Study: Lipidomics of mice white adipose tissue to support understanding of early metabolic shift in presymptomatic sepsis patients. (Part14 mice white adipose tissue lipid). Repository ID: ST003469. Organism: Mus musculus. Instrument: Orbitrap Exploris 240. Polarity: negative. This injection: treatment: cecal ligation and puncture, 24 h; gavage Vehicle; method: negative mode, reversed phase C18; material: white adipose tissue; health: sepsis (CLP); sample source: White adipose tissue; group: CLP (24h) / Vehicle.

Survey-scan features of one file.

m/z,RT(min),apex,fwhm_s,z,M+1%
786.507,6.14,8.9e5,5,1,46
746.169,6.14,7.7e5,5,1,56
593.122,6.15,7.5e5,6,1,57
719.149,6.15,6.5e5,5,1,65
828.562,6.15,3.8e5,6,-,-
918.546,6.15,2.8e5,5,-,-
802.550,6.15,1.5e5,14,-,-
613.131,6.16,8.6e5,5,1,30
954.077,6.16,3.7e5,12,1,65
981.077,6.16,3.5e5,12,-,-
824.544,6.16,3.0e5,9,1,63
953.176,6.16,2.9e5,10,-,-
964.109,6.16,2.8e5,11,-,-
1015.167,6.16,2.7e5,2,1,68
991.192,6.16,2.4e5,10,-,-
989.107,6.16,2.3e5,10,1,87
1034.090,6.16,2.1e5,12,-,-
683.172,6.16,2.1e5,5,1,59
1027.115,6.17,3.7e5,8,-,-
973.098,6.17,2.5e5,11,-,-
1029.113,6.17,1.8e5,8,-,-
897.203,6.18,9.1e5,7,-,-
945.202,6.18,7.2e5,8,1,94
1026.114,6.18,3.5e5,9,-,-
989.209,6.18,3.0e5,7,1,79
899.203,6.18,2.9e5,6,-,-
227.494,6.18,2.5e5,6,-,-
921.106,6.19,3.8e5,8,1,65
203.074,6.19,3.7e5,7,-,-
998.161,6.19,3.0e5,8,1,62
919.183,6.19,2.4e5,9,-,-
1035.091,6.19,2.4e5,5,-,-
201.071,6.19,2.0e5,8,-,-
950.115,6.19,1.6e5,5,-,-
1002.084,6.19,1.5e5,11,1,92
972.097,6.21,6.7e5,10,-,-
931.133,6.21,5.7e5,6,1,67
939.160,6.21,5.6e5,5,1,76
784.513,6.21,5.2e5,7,1,45
736.492,6.21,5.1e5,6,1,36
965.109,6.21,4.1e5,10,-,-
953.122,6.21,3.9e5,5,-,-
803.105,6.21,3.6e5,6,1,64
979.078,6.21,3.4e5,12,-,-
1028.113,6.21,3.2e5,8,-,-
960.136,6.21,3.0e5,5,1,87
991.107,6.21,3.0e5,8,-,-
508.876,6.21,2.5e5,7,-,-
808.512,6.21,1.9e5,9,-,-
893.155,6.22,1.0e6,5,1,53
1016.086,6.22,5.2e5,9,-,-
982.077,6.22,3.6e5,10,1,77
902.215,6.22,3.4e5,7,-,-
1044.119,6.22,2.9e5,7,1,72
997.161,6.22,2.6e5,9,-,-
911.195,6.22,2.3e5,6,-,-
1021.080,6.22,2.0e5,8,-,-
320.886,6.22,1.9e5,12,-,-
885.208,6.22,1.7e5,6,-,-
898.203,6.23,4.4e5,7,-,-
921.179,6.23,2.7e5,8,1,55
912.195,6.23,2.6e5,7,1,65
1036.088,6.23,2.2e5,8,-,-
974.139,6.23,1.9e5,5,-,-
963.192,6.23,1.7e5,5,-,-
924.103,6.23,1.6e5,7,-,-
1018.085,6.24,5.4e5,10,1,73
316.076,6.24,3.1e5,6,-,-
992.188,6.24,2.5e5,10,1,84
994.048,6.25,8.4e5,12,-,-
763.561,6.25,6.5e5,6,1,44
1017.086,6.25,4.9e5,9,-,-
745.502,6.25,3.4e5,6,-,-
980.078,6.25,2.6e5,12,-,-
1046.117,6.25,1.9e5,8,-,-
294.885,6.25,1.6e5,14,-,-
992.050,6.27,6.0e5,12,1,72
995.048,6.28,6.1e5,6,1,98
570.846,6.29,1.6e5,36,-,-
769.149,6.30,2.3e5,5,1,62
788.073,6.31,2.3e5,5,1,51
778.044,6.31,2.3e5,5,1,63
791.070,6.31,1.5e5,4,-,-
806.041,6.32,3.7e5,7,1,66
835.050,6.32,1.5e5,8,-,-
771.147,6.33,4.0e5,7,1,57
833.119,6.33,2.0e5,6,-,-
841.071,6.33,2.0e5,7,1,59
879.077,6.33,1.5e5,7,-,-
835.115,6.33,1.4e5,7,-,-
816.071,6.35,5.4e5,6,1,62
831.043,6.35,2.7e5,5,1,78
846.011,6.35,1.7e5,7,-,-
611.133,6.36,7.4e5,6,-,-
755.174,6.36,4.4e5,7,1,76
742.155,6.36,2.3e5,4,-,-
886.054,6.36,2.1e5,7,1,76
768.188,6.36,1.9e5,6,1,72
813.192,6.36,1.8e5,7,-,-
1367.353,6.36,1.7e5,4,1,128
766.094,6.36,1.6e5,5,-,-
826.101,6.36,1.5e5,8,-,-
844.013,6.36,1.5e5,8,-,-
640.128,6.36,1.4e5,5,-,-
612.133,6.37,6.2e5,5,1,56
773.068,6.37,2.6e5,6,1,54
843.149,6.37,2.3e5,7,-,-
832.120,6.37,2.2e5,8,-,-
844.147,6.37,2.1e5,5,1,48
639.127,6.37,2.0e5,6,-,-
834.116,6.37,2.0e5,8,-,-
814.195,6.37,1.7e5,6,-,-
842.147,6.37,1.7e5,7,-,-
878.077,6.37,1.6e5,7,-,-
896.083,6.37,1.5e5,6,-,-
868.048,6.38,2.8e5,5,1,68
943.023,6.38,2.6e5,5,-,-
896.154,6.38,2.4e5,7,-,-
931.148,6.38,2.4e5,6,-,-
853.134,6.38,2.0e5,5,1,66
817.157,6.39,1.0e6,6,1,63
727.107,6.39,6.3e5,6,1,70
894.156,6.39,5.0e5,7,-,-
933.126,6.39,4.7e5,7,1,80
964.076,6.39,3.9e5,6,1,50
944.020,6.39,3.1e5,6,1,80
1086.477,6.39,1.4e5,6,-,-
952.051,6.40,7.8e5,7,1,84
871.533,6.40,4.3e5,7,1,51
942.022,6.40,2.5e5,9,-,-
816.531,6.40,2.2e5,9,1,65
1028.049,6.40,1.9e5,7,1,78
880.154,6.40,1.8e5,5,-,-
1038.079,6.40,1.4e5,5,1,76
894.547,6.41,7.4e5,7,1,54
893.155,6.41,5.4e5,6,-,-
956.517,6.41,3.9e5,8,1,60
1024.505,6.41,2.3e5,9,-,-
962.534,6.41,2.1e5,7,-,-
855.131,6.41,1.7e5,5,-,-
804.104,6.41,1.5e5,4,-,-
1031.534,6.41,1.3e5,5,-,-
805.104,6.41,1.3e5,5,-,-
895.155,6.42,3.8e5,7,-,-
229.920,6.42,2.6e5,11,-,-
493.242,6.42,2.5e5,18,-,-
1007.149,6.42,1.7e5,7,1,83
753.541,6.42,1.5e5,9,-,-
812.544,6.42,1.3e5,5,1,82
932.148,6.42,1.3e5,7,-,-
341.049,6.43,2.7e5,15,-,-
204.974,6.43,1.3e5,14,-,-
878.521,6.43,1.3e5,7,-,-
257.819,6.44,1.7e5,8,-,-
215.868,6.46,4.3e5,11,-,-
299.002,6.46,2.3e5,12,-,-
512.166,6.46,1.3e5,13,1,44
207.976,6.46,1.3e5,9,-,-
207.837,6.47,5.5e5,9,-,-
502.138,6.47,1.9e5,12,-,-
231.918,6.47,1.7e5,10,-,-
219.892,6.47,1.5e5,8,-,-
504.134,6.47,1.5e5,14,1,27
712.492,6.48,6.6e5,7,1,43
261.892,6.48,2.3e5,15,-,-
209.834,6.48,2.0e5,10,-,-
263.889,6.48,1.7e5,9,-,-
219.845,6.49,7.5e5,13,-,-
205.840,6.49,5.2e5,10,-,-
221.842,6.49,4.7e5,18,-,-
217.865,6.49,3.0e5,13,-,-
255.822,6.49,1.7e5,9,-,-
788.073,6.49,1.6e5,7,1,76
313.968,6.49,1.4e5,14,-,-
778.044,6.50,2.0e5,5,1,56
303.939,6.50,1.6e5,14,-,-
221.889,6.50,1.4e5,14,-,-
769.148,6.51,2.0e5,6,1,54
863.163,6.55,3.0e5,5,-,-
886.053,6.57,4.4e5,5,1,53
845.084,6.57,4.1e5,7,-,-
835.049,6.57,3.4e5,6,1,44
570.846,6.57,1.9e5,3,-,-
806.041,6.58,8.2e5,6,1,51
831.043,6.58,7.7e5,4,1,47
834.118,6.58,6.0e5,6,1,52
896.082,6.58,4.8e5,6,1,76
773.143,6.58,4.7e5,7,1,43
732.176,6.58,4.3e5,9,-,-
845.143,6.58,2.5e5,5,-,-
867.127,6.58,2.2e5,5,-,-
868.048,6.59,7.4e5,6,1,65
776.066,6.59,5.1e5,6,-,-
833.120,6.59,4.5e5,5,-,-
871.047,6.59,3.6e5,7,-,-
201.071,6.59,3.3e5,6,-,-
567.089,6.59,3.0e5,6,-,-
846.012,6.59,2.4e5,4,-,-
227.494,6.59,2.3e5,9,-,-
920.125,6.59,2.2e5,8,-,-
766.096,6.59,1.9e5,5,-,-
762.508,6.60,9.1e5,6,1,54
842.147,6.60,8.5e5,6,1,76
841.072,6.60,8.4e5,6,1,50
751.161,6.60,5.2e5,6,-,-
754.178,6.60,4.5e5,8,-,-
662.110,6.60,4.4e5,4,-,-
872.044,6.60,3.4e5,6,-,-
773.533,6.60,3.3e5,8,1,51
783.099,6.60,3.1e5,6,-,-
502.859,6.60,2.0e5,16,-,-
826.099,6.61,8.4e5,8,1,61
771.146,6.61,5.4e5,7,1,71
1420.262,6.61,4.0e5,4,1,96
378.918,6.61,3.2e5,12,-,-
661.109,6.61,2.9e5,8,-,-
785.098,6.61,2.8e5,5,-,-
611.133,6.61,2.7e5,7,-,-
742.155,6.61,2.7e5,6,-,-
865.161,6.61,2.6e5,6,-,-
365.884,6.61,2.4e5,16,-,-
846.086,6.61,2.0e5,6,-,-
434.872,6.61,1.9e5,17,-,-
878.077,6.62,6.8e5,7,1,70
825.060,6.62,4.3e5,6,-,-
777.065,6.62,2.5e5,6,-,-
836.115,6.62,2.4e5,6,-,-
876.575,6.62,2.3e5,7,-,-
813.194,6.62,2.3e5,5,-,-
521.082,6.63,7.7e5,7,-,-
870.046,6.63,5.9e5,7,-,-
203.074,6.63,5.5e5,8,-,-
522.083,6.63,5.2e5,5,1,44
844.147,6.63,5.2e5,8,-,-
594.060,6.63,5.2e5,6,-,-
968.100,6.63,2.6e5,3,-,-
752.158,6.63,2.4e5,5,-,-
489.829,6.63,1.4e5,10,-,-
768.188,6.64,1.8e5,3,-,-
553.232,6.66,5.0e5,4,-,-
555.230,6.66,4.4e5,4,-,-
800.544,6.66,2.5e5,7,-,-
1007.148,6.66,2.4e5,4,1,101
508.876,6.67,2.1e5,7,-,-
788.547,6.67,1.9e5,7,-,-
590.197,6.68,4.1e5,5,1,50
569.195,6.70,4.9e5,6,1,37
544.194,6.70,3.9e5,6,1,30
953.122,6.70,2.4e5,7,1,89
246.852,6.70,1.6e5,3,-,-
250.847,6.70,1.4e5,5,-,-
320.886,6.70,1.3e5,7,-,-
229.921,6.71,3.2e5,7,-,-
231.917,6.71,2.3e5,7,-,-
624.205,6.71,2.2e5,5,1,35
570.846,6.71,1.8e5,7,-,-
343.995,6.71,1.7e5,7,-,-
248.849,6.71,1.6e5,5,-,-
599.229,6.72,3.5e5,5,-,-
887.670,6.72,1.6e5,5,1,72
604.220,6.72,1.6e5,5,-,-
547.322,6.73,9.5e5,5,1,32
215.868,6.73,7.1e5,7,-,-
610.254,6.73,5.9e5,5,1,38
421.226,6.73,5.6e5,5,1,21
217.866,6.73,4.9e5,7,-,-
590.333,6.73,3.7e5,6,-,-
560.212,6.73,2.7e5,7,1,29
227.894,6.73,2.2e5,5,-,-
554.221,6.73,2.1e5,5,-,-
486.280,6.73,1.9e5,4,1,31
248.960,6.73,1.6e5,7,-,-
563.334,6.73,1.5e5,6,-,-
485.273,6.73,1.5e5,4,-,-
609.258,6.73,1.5e5,6,-,-
514.275,6.73,1.5e5,6,-,-
307.937,6.73,1.4e5,5,-,-
575.357,6.73,1.4e5,5,1,34
931.678,6.73,1.4e5,5,1,55
221.025,6.74,9.9e5,15,-,-
235.926,6.74,9.0e5,12,-,-
239.949,6.74,7.1e5,8,1,5
225.897,6.74,5.9e5,7,-,-
531.350,6.74,2.9e5,4,1,37
566.247,6.74,2.4e5,4,1,35
420.841,6.74,2.3e5,7,1,28
352.853,6.74,2.3e5,5,-,-
205.988,6.74,2.3e5,7,-,-
545.346,6.75,2.0e5,5,1,30
738.541,6.76,2.5e5,7,-,-
739.538,6.76,2.4e5,6,-,-
239.903,6.78,2.0e5,20,-,-
935.483,6.78,1.4e5,9,1,40
1029.468,6.78,1.4e5,8,1,52
737.537,6.79,7.2e5,8,-,-
491.359,6.79,2.5e5,14,1,33
831.527,6.79,2.4e5,8,-,-
1013.497,6.79,2.2e5,9,1,57
1075.468,6.79,1.5e5,9,-,-
939.161,6.80,1.0e6,7,1,88
799.527,6.80,3.5e5,8,-,-
867.496,6.80,1.5e5,8,1,42
951.527,6.80,1.3e5,8,1,61
817.157,6.82,9.7e5,6,-,-
818.158,6.82,8.2e5,6,-,-
819.156,6.82,7.4e5,6,1,46
945.510,6.82,5.4e5,9,1,52
892.488,6.82,5.3e5,8,1,78
764.555,6.82,3.4e5,8,1,50
961.481,6.82,2.5e5,8,1,54
861.546,6.82,2.0e5,7,1,51
1007.481,6.82,1.8e5,9,1,59
1022.445,6.82,1.4e5,7,1,94
297.047,6.82,1.3e5,16,-,-
883.539,6.83,4.6e5,8,1,48
805.524,6.83,2.6e5,8,-,-
962.080,6.83,2.3e5,5,1,92
960.475,6.83,2.3e5,8,-,-
832.537,6.83,1.6e5,8,1,40
727.107,6.84,5.9e5,6,1,70
1450.133,6.84,4.3e5,6,1,75
976.132,6.84,2.0e5,8,1,92
880.213,6.84,1.8e5,15,-,-
231.932,6.84,1.7e5,14,-,-
687.543,6.84,1.7e5,8,1,61
828.094,6.84,1.6e5,8,-,-
803.196,6.84,1.5e5,7,1,75
522.195,6.84,1.4e5,11,1,31
493.242,6.85,4.9e5,12,-,-
933.127,6.86,1.5e5,9,1,56
803.104,6.87,5.1e5,10,1,80
806.492,6.87,1.7e5,7,1,51
909.551,6.87,1.5e5,6,1,49
980.517,6.88,1.7e5,9,1,61
918.547,6.89,3.4e5,9,1,54
229.874,6.89,2.8e5,89,-,-
947.177,6.89,1.4e5,31,-,-
252.997,6.89,1.3e5,26,-,-
299.002,6.90,3.8e5,74,-,-
1038.078,6.90,2.7e5,9,1,84
929.131,6.90,1.9e5,10,1,74
956.151,6.90,1.9e5,9,-,-
1007.148,6.91,4.6e5,10,1,82
957.152,6.91,1.9e5,8,1,85
968.102,6.91,1.7e5,12,-,-
948.178,6.92,1.3e5,32,-,-
770.512,6.94,4.4e5,7,1,49
586.228,6.94,3.2e5,7,1,36
596.257,6.94,1.8e5,6,1,30
1011.130,6.94,1.6e5,8,1,53
1028.050,6.95,3.1e5,7,1,82
576.200,6.95,2.2e5,7,1,37
966.104,6.95,1.6e5,11,1,83
313.968,6.95,1.5e5,31,-,-
750.529,6.97,5.0e5,9,1,47
261.892,6.97,2.7e5,30,-,-
207.837,6.98,5.0e5,24,-,-
215.868,6.98,4.7e5,31,-,-
263.889,6.99,1.8e5,33,-,-
219.892,6.99,1.5e5,22,-,-
205.840,7.00,5.1e5,24,-,-
341.049,7.00,2.4e5,34,-,-
209.834,7.01,1.7e5,26,-,-
221.889,7.01,1.3e5,23,-,-
303.939,7.05,1.7e5,15,-,-
876.575,7.09,4.6e5,10,1,55
734.293,7.10,2.4e5,7,1,44
760.557,7.10,1.9e5,7,1,53
219.845,7.11,9.1e5,31,-,-
744.323,7.11,1.5e5,6,1,38
221.842,7.12,6.3e5,32,-,-
297.047,7.12,1.6e5,8,1,16
803.196,7.12,1.6e5,7,-,-
582.233,7.12,1.4e5,8,-,-
979.450,7.13,3.5e5,8,1,58
918.481,7.15,5.7e5,9,1,50
494.106,7.15,2.0e5,13,1,27
1047.437,7.15,1.8e5,8,1,101
902.508,7.15,1.3e5,9,1,49
856.510,7.16,7.9e5,9,1,50
773.581,7.16,4.7e5,8,1,47
986.467,7.16,3.3e5,9,1,50
924.498,7.16,2.7e5,9,1,53
255.822,7.16,2.7e5,26,-,-
257.819,7.16,2.2e5,29,-,-
421.226,7.16,1.5e5,9,1,21
892.488,7.16,1.3e5,10,1,51
1116.427,7.17,1.3e5,7,1,50
916.146,7.20,6.8e5,8,-,-
919.146,7.20,1.9e5,8,-,-
956.103,7.22,1.8e5,7,1,73
894.092,7.22,1.7e5,6,1,62
310.931,7.22,1.3e5,26,-,-
888.058,7.23,6.8e5,5,1,64
917.147,7.23,5.4e5,7,1,67
886.060,7.23,4.9e5,5,1,75
859.198,7.23,2.0e5,7,1,77
920.168,7.23,1.7e5,8,1,80
946.071,7.23,1.5e5,8,1,73
710.193,7.24,7.3e5,7,1,49
